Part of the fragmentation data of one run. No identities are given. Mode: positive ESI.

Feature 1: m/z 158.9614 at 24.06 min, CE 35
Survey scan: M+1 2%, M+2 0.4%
97.0906 999
107.0391 102
115.0224 176
117.0491 389
117.9939 74
129.0186 83

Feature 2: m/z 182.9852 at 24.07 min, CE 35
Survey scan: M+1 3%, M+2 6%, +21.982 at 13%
139.0317 75
141.9920 999

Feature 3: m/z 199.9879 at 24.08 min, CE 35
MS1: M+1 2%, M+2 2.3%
158.9625 999

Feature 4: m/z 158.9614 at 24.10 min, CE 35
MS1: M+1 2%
97.0406 999
107.0637 90
114.9674 192
117.0231 350
118.0173 83
129.0287 76

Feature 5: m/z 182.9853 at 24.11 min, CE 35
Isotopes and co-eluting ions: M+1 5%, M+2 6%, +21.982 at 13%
139.0842 54
142.0124 999

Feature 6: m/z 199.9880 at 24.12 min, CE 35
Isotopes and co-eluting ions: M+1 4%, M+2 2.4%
158.9885 999

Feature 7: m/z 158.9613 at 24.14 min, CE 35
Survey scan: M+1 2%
97.0549 999
107.1241 49
114.9833 136
117.0255 200
118.0236 57
129.0484 54

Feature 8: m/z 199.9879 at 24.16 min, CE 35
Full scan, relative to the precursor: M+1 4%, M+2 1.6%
158.9513 999

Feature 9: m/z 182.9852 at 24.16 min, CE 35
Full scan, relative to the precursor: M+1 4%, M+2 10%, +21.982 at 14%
138.9940 70
141.9740 999

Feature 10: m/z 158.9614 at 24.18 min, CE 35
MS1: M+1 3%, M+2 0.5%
97.0534 999
107.1340 49
115.0003 194
117.0440 187
117.9924 87
129.0221 73

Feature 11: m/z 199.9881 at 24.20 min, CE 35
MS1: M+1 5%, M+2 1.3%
74.2376 60
158.9682 999

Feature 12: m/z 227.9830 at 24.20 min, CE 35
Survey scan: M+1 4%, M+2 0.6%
186.9674 999

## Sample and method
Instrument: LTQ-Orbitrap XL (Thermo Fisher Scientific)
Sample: a blank or control run
Title: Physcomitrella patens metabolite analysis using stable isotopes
